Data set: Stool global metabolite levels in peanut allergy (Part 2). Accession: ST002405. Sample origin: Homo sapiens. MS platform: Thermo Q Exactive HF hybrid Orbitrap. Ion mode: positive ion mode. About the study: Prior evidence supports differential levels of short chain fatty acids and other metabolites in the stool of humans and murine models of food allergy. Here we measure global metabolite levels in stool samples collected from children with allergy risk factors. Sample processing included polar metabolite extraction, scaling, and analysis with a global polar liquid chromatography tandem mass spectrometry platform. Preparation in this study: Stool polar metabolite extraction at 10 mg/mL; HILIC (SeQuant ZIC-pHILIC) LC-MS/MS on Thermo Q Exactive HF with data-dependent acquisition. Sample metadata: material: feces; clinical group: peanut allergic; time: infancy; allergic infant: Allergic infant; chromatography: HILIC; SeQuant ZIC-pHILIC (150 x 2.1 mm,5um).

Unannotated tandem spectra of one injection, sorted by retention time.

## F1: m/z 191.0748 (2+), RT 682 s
84.0451	44
85.0405	27
85.0484	51
103.0591	10
130.0500	45
131.0450	39
131.0535	100
148.0603	13
149.0641	28
174.0511	9

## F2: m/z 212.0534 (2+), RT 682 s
58.0661	63
59.0501	9
72.0816	52
88.0763	15
90.0921	34
112.0397	10
123.0113	32
140.0344	8
168.0689	13
212.0540	100

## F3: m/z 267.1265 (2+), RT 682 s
86.0605	4
87.0446	5
88.0479	4
97.0290	3
98.0604	4
99.0638	4
120.0449	12
231.1059	15
249.1163	100
267.1268	59

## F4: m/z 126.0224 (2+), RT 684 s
58.9332	2
72.3749	2
75.6223	1
78.8261	2
78.8740	2
86.2890	2
96.2204	2
108.0118	44
108.0449	2
126.0222	100

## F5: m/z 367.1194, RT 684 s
144.0811	1
188.0712	1
205.0685	2
205.0975	1
229.0967	1
230.0811	1
247.1080	1
300.3659	1
367.1209	100

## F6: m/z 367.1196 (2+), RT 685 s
144.0808	1
188.0706	1
205.0689	2
205.0973	1
230.0808	1
247.1073	1
300.3181	1
367.1208	100

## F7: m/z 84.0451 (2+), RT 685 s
56.0504	46
77.9385	2
77.9436	2
77.9770	2
78.0577	2
81.5650	2
84.0451	100
89.3274	2
89.3342	2
93.6389	2

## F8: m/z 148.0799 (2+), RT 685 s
56.0504	1
70.0297	6
74.0067	1
84.0450	16
85.0484	7
88.0400	100
102.0555	4
130.0500	5
130.0865	1
131.0535	8

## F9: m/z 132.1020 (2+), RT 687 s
68.0502	9
70.0660	5
71.0499	4
72.0452	10
85.0291	4
86.0607	31
90.0556	100
96.0814	5
114.0918	4
132.1019	31

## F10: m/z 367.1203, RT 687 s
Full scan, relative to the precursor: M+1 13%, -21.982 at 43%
118.0656	1
144.0815	1
188.0708	1
205.0686	2
205.0980	1
230.0815	1
367.1205	100

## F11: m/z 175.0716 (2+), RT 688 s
56.0503	14
70.0659	10
83.0611	20
84.0451	42
111.0557	11
115.0870	12
129.0659	21
130.0500	23
157.0610	43
175.0715	100

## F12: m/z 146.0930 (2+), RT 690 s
81.0343	46
82.0659	21
83.0499	30
86.0607	41
87.0447	69
110.0605	34
111.0446	34
128.0711	57
129.0550	29
146.0925	100

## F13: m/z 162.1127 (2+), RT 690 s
60.0453	17
72.0452	34
77.9455	12
84.0448	14
96.0447	13
97.0288	19
131.2466	14
144.0653	91
153.0851	12
162.1128	100

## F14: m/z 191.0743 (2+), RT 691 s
84.0450	34
84.0815	25
85.0407	13
85.0483	43
129.1026	15
130.0501	45
131.0454	19
131.0543	100
148.0604	13
149.0643	26

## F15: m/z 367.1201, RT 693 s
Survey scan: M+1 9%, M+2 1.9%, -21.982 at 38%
188.0711	1
205.0684	1
205.0973	1
300.3642	1
367.1208	100

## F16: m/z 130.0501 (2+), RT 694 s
56.0504	5
84.0451	100
84.0814	1
85.0292	3
102.0555	2
130.0501	30

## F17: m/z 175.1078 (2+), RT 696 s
56.0504	30
70.0660	57
83.0611	45
84.0451	94
111.0558	27
115.0870	82
129.0661	47
130.0501	43
157.0609	100
158.0815	36

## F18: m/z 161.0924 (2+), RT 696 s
72.0452	9
73.0292	4
90.0556	100
114.0552	38
115.0869	3
120.0661	3
132.0657	8
143.0822	19
144.0657	21
161.0922	63

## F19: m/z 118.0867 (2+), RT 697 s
55.0552	56
56.0504	41
59.0501	12
72.0816	21
82.0658	5
83.0499	18
100.0763	35
101.0603	100
107.8753	2
118.0869	21

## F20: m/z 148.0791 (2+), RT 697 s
56.0504	9
84.0451	100
85.0293	1
102.0555	32
130.0501	33

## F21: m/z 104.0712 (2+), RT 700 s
58.0660	2
68.0504	1
69.0343	27
77.9391	2
81.4410	1
81.4671	1
81.6220	1
86.0607	29
87.0447	100
104.0713	7

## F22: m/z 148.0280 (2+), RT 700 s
56.0503	7
84.0451	100
85.0290	2
102.0555	31
130.0500	34

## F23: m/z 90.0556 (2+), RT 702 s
61.0293	13
72.0452	63
72.0816	37
75.4013	3
78.7159	3
82.3222	3
86.0312	3
86.3590	3
90.0556	100
96.2213	3

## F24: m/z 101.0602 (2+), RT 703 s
53.0394	2
55.0551	100
56.0504	1
57.0537	4
59.0500	32
83.0498	19
101.0602	42

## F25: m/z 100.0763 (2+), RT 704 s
55.0551	2
56.0503	100
57.0344	4
72.0815	15
82.0657	7
83.0863	1
100.0762	84

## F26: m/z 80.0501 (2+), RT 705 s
53.0394	2
80.0502	100

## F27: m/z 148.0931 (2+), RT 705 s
56.0504	8
84.0451	100
85.0293	1
102.0555	32
130.0501	33

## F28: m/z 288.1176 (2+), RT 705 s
82.0529	1
83.0610	9
93.0453	6
95.0607	4
110.0717	45
138.0218	2
156.0769	100
252.0542	3
270.0645	12
288.1188	41

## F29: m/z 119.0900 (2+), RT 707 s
55.0551	15
56.0503	17
56.0585	42
57.0537	24
60.0533	8
84.0532	17
101.0602	8
101.0795	34
102.0636	100
119.0902	14

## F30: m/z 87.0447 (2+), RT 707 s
70.0377	10
72.2365	1
72.2730	1
75.3820	1
75.4329	1
78.6959	2
78.7297	1
82.2123	1
87.0448	100
94.3791	1

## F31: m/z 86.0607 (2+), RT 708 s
58.0660	1
68.0503	5
69.0343	100
86.0608	53

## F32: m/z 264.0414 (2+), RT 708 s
73.0291	3
90.0556	16
132.0769	100
204.0977	1

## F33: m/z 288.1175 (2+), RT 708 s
83.0611	8
93.0452	5
95.0607	3
110.0717	42
138.0220	3
156.0769	100
252.0541	3
270.0643	11
288.1190	42

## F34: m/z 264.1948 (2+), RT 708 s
73.0290	4
85.0290	1
90.0556	26
132.0769	100
204.0988	1

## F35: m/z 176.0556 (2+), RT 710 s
70.0659	17
71.0499	38
74.0244	31
88.0400	62
116.0345	22
116.0907	12
130.0501	16
130.0976	45
134.0449	100
158.0451	15

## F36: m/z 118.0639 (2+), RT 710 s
55.0551	60
56.0504	41
59.0500	17
72.0816	4
82.0658	4
83.0498	18
100.0762	33
101.0602	100

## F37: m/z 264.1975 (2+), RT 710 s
73.0292	3
90.0556	19
132.0769	100

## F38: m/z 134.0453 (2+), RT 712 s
70.0297	2
74.0244	100
78.2302	2
81.4535	2
81.7452	2
88.0400	69
98.0607	3
116.0348	10
116.0708	2
134.0453	8

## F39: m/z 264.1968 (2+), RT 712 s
73.0293	3
90.0556	19
132.0769	100

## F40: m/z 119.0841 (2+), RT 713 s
55.0551	14
56.0504	17
56.0585	46
57.0537	25
59.0500	6
60.0534	9
84.0532	18
101.0603	8
101.0796	30
102.0636	100

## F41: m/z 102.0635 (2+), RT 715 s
55.0551	26
56.0504	18
56.0585	100
59.0500	17
60.0533	22
78.7889	2
84.0450	32
84.0531	23
85.0290	2
102.0635	50

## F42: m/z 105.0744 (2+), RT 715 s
69.0343	3
69.0538	2
70.0377	27
77.9447	1
78.3879	1
87.0448	9
87.0640	26
88.0480	100
105.0745	7
107.8792	1

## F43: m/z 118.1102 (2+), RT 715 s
55.0551	57
56.0504	42
59.0500	15
72.0816	3
82.0658	4
83.0498	18
100.0762	34
101.0602	100

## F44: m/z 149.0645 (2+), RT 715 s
57.0537	10
72.4097	4
78.8663	4
82.3821	4
84.0451	32
85.0483	100
102.0557	12
103.0588	38
131.0538	48
149.0640	20

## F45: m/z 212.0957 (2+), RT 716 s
58.0660	6
72.0816	4
88.0765	2
90.0918	3
96.0449	11
122.0603	2
123.0113	4
166.0503	3
168.0661	3
212.0950	100

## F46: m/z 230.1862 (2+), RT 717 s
58.0660	2
72.0451	5
72.0814	2
100.0762	60
114.0916	5
131.1183	1
213.1597	4
230.1864	100

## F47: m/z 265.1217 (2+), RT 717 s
73.0292	3
74.0326	1
87.0559	1
90.0556	11
91.0588	5
132.0768	32
133.0812	22
265.1221	100

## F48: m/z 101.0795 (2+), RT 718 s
53.0394	2
55.0551	100
56.0504	3
57.0538	4
59.0500	33
83.0498	20

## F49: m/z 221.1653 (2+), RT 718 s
69.0708	4
78.4805	1
86.0971	53
91.0548	38
103.1236	3
120.0808	3
136.0755	1
148.0757	2
204.1385	32
221.1650	100

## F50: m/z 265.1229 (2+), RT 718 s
73.0293	2
74.0326	1
87.0561	1
90.0556	11
91.0587	5
132.0769	31
133.0811	23
265.1220	100

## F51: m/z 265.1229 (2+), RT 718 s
73.0292	2
74.0329	1
90.0556	12
91.0589	5
132.0770	33
133.0812	22
265.1222	100

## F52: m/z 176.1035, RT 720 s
70.0661	10
71.0499	20
74.0245	20
88.0400	38
116.0346	11
117.0550	14
130.0977	34
134.0450	59
159.0760	9
176.1031	100

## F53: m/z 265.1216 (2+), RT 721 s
73.0293	2
74.0325	1
87.0561	1
90.0556	12
91.0527	1
91.0589	5
132.0769	32
133.0813	22
247.0709	1
265.1222	100

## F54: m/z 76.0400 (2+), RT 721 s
58.0662	10
76.0401	100
78.0426	9
78.0647	10
78.0699	11
78.0755	11
81.5253	11
81.6227	10
85.2991	11
85.4450	10

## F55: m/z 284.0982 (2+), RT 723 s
57.0343	13
68.9979	17
75.0449	12
93.0553	28
111.0081	8
129.0183	10
139.0031	6
203.0549	20
231.0503	31
249.0607	100

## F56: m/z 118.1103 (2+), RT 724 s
55.0551	49
56.0504	36
59.0500	14
72.0816	3
82.0659	4
83.0499	17
100.0763	31
101.0603	100

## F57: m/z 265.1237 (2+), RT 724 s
73.0293	2
78.2891	1
90.0556	10
91.0590	5
132.0119	1
132.0770	31
133.0812	25
153.9770	1
218.2203	1
265.1222	100

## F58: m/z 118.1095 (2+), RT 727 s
55.0551	69
56.0504	47
59.0500	19
72.0817	4
82.0661	3
83.0499	18
86.3678	1
100.0763	32
101.0603	100

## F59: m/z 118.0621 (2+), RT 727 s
55.0551	57
56.0504	43
59.0500	14
72.0563	1
72.0816	5
82.0658	3
83.0498	18
100.0762	35
101.0602	100
118.0615	2

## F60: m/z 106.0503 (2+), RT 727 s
60.0453	100
70.0295	2
88.0400	17
89.0491	1
106.0502	7

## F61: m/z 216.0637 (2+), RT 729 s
62.0609	100
72.4871	9
78.9233	10
94.6629	10
98.9850	16
121.8008	11
131.9701	11
173.0212	28
198.0536	42
216.0638	44

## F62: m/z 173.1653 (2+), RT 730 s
57.0708	21
72.0816	45
85.0654	7
86.0972	1
89.1078	3
107.8889	1
114.0916	4
156.1384	100
173.1651	73

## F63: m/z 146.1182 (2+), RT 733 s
60.0817	26
81.0344	22
84.0450	40
86.0606	55
87.0447	52
100.0764	19
110.0600	13
111.0447	20
128.0711	23
146.1177	100

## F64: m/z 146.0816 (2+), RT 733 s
60.0817	16
81.0341	16
82.0656	12
84.0451	28
86.0607	39
87.0448	37
100.0761	12
111.0443	11
128.0712	16
146.0813	100

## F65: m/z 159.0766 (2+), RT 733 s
70.0659	100
86.0607	3
101.0602	2
113.0714	60
114.0553	13
115.0870	7
116.0709	3
118.0864	3
142.0864	2
159.0766	30

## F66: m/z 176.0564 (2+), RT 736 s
70.0660	55
84.0450	2
113.0714	26
114.0553	5
115.0870	10
116.0709	5
130.0975	1
141.0658	1
159.0766	100

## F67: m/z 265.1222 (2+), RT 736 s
60.0816	43
74.0067	28
85.0291	16
120.0117	35
132.0768	20
133.0811	13
160.0429	11
188.0378	16
206.0483	58
265.1219	100

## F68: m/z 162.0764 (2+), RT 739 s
69.0344	19
72.0450	15
84.0452	15
85.0291	16
96.0450	22
97.0290	56
115.0392	22
127.0392	23
144.0656	89
162.0762	100

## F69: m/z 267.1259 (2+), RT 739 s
70.0659	3
87.0448	6
98.0606	5
99.0637	5
116.0709	7
117.0746	7
183.0847	5
231.1058	14
249.1163	100
267.1269	39

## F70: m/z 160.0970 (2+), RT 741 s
70.0659	13
71.0692	18
79.0550	10
81.0706	4
96.0814	27
113.0712	3
114.0749	14
124.0759	16
142.0864	25
160.0968	100

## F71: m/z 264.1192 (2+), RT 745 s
73.0293	2
78.7380	1
82.2765	1
85.0293	2
86.0599	1
90.0556	17
132.0769	63
264.1191	100

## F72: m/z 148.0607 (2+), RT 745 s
56.0503	11
59.0614	7
84.0451	100
85.0405	11
88.0399	25
102.0555	32
105.0663	29
130.0502	35
131.0453	15
148.0607	14

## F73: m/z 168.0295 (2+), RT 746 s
56.0504	2
66.0347	4
86.0297	1
94.0293	22
122.0240	2
124.0395	2
140.0344	45
150.0188	5
150.0549	1
168.0293	100

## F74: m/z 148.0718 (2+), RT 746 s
56.0506	7
59.0614	11
84.0451	100
85.0404	13
88.0400	44
102.0555	36
105.0663	53
130.0501	35
131.0455	27
148.0722	6

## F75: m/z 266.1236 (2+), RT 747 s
69.0344	5
70.0660	8
86.0607	5
87.0447	10
98.0606	10
116.0710	18
182.0816	5
230.1025	16
248.1131	100
266.1236	43

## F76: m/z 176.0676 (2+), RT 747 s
70.0659	59
86.0606	1
113.0713	26
114.0554	4
115.0869	10
116.0710	5
130.0980	1
141.0663	1
159.0766	100
176.0665	2

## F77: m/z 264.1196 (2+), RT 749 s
73.0293	3
78.8190	1
82.2229	1
82.3286	1
82.3601	1
87.0558	1
90.0557	19
121.7855	1
132.0770	65
264.1193	100

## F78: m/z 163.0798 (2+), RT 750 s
70.0378	17
85.0484	6
89.0602	15
97.0290	18
97.0483	23
98.0324	71
116.0426	27
128.0430	30
145.0693	90
163.0796	100

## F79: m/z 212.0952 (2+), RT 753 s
58.0660	5
59.0501	1
70.0661	1
72.0815	5
88.0763	2
90.0921	3
123.0112	3
168.0694	1
212.0952	100

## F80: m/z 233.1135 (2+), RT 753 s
70.0659	97
73.0292	12
101.0239	11
115.0870	93
116.0707	15
197.0922	100
198.0765	8
215.1027	16
216.0869	14
233.1126	51

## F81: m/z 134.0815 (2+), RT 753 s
56.0504	12
70.0658	12
71.0499	100
74.0244	9
88.0398	9
98.0605	54
99.0446	12
116.0708	22
117.0546	18
134.0814	32

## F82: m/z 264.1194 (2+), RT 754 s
73.0292	2
78.7237	1
78.7283	1
78.7481	1
78.7830	2
86.0727	1
90.0556	19
132.0770	68
153.0612	1
264.1193	100

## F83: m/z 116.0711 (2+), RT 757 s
55.0189	4
56.0505	12
70.0660	100
75.1500	4
77.9412	4
78.4512	5
81.9530	5
85.7179	4
98.0606	21
116.0711	27

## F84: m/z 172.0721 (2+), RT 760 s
56.0504	9
79.3208	2
79.3469	2
79.4592	2
82.0293	9
100.0399	6
128.0344	14
145.0609	7
155.0453	21
172.0718	100

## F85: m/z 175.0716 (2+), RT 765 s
60.0564	2
61.0405	10
69.0344	7
84.0450	2
86.0969	3
89.0351	6
97.0288	9
114.0555	4
158.1443	3
175.0713	100

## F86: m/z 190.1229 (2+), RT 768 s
55.0551	3
72.0815	7
75.3795	1
82.2284	1
91.0549	41
120.0811	12
136.0767	1
148.0761	1
153.5077	1
190.1227	100

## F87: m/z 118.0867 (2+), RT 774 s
55.0551	52
56.0504	39
59.0501	11
72.0816	20
82.0658	6
83.0499	17
85.9291	2
100.0762	34
101.0603	100
118.0868	23

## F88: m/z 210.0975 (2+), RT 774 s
85.0290	3
96.0452	2
97.0290	43
107.8844	2
114.0554	4
145.0499	2
157.0496	4
159.0664	2
174.0758	30
192.0867	100

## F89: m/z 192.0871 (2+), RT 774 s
69.0343	3
85.0292	10
96.0449	3
97.0290	93
107.8845	3
114.0554	10
146.0267	8
156.0658	3
174.0764	34
192.0865	100

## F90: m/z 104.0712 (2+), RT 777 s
58.0660	11
69.0343	20
77.9479	7
79.0592	7
86.0607	31
86.3680	7
87.0447	100
99.2431	7
104.0712	22
107.8846	9

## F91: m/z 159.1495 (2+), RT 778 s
55.0551	2
70.0659	8
71.0500	3
72.0816	49
75.8975	1
79.2641	1
100.0758	1
113.0714	6
142.1228	100
159.1492	50

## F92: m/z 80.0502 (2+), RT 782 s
53.0395	2
80.0502	100

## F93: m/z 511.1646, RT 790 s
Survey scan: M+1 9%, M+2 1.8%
365.1056	23
511.1638	100

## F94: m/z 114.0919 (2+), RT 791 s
58.9345	1
68.0501	2
69.0707	6
70.6948	1
72.1375	1
72.1605	1
79.0550	8
96.0809	4
114.0917	100
131.4769	1

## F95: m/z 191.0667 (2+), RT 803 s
55.0550	4
56.0505	10
72.0816	33
73.0656	18
75.0271	24
84.0451	84
102.0555	34
130.0501	100
148.0602	44
174.0947	86

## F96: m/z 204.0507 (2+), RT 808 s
75.2969	14
78.6055	15
82.1735	13
84.0450	16
84.0816	100
126.0554	38
129.1026	15
138.0553	18
169.0130	15
187.1079	19

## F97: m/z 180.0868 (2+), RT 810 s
56.9657	4
69.0342	6
96.0450	4
97.0290	13
115.0394	7
127.0394	7
144.0656	33
145.0498	3
162.0762	100
180.0863	4

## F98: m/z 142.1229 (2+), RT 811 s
57.0345	8
69.0707	33
72.0815	11
74.0609	11
78.8155	3
78.8876	3
86.0608	21
86.0971	59
124.0874	3
142.1229	100

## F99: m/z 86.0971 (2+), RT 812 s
58.9383	1
69.0706	8
69.5819	1
69.6223	1
72.5140	1
72.5525	1
75.5198	1
75.5436	1
79.0299	1
86.0971	100

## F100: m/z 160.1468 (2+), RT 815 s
57.0343	6
58.0377	4
69.0707	5
70.0740	8
86.0608	8
86.0971	69
87.0641	9
87.1004	100
104.1269	4
143.1263	95
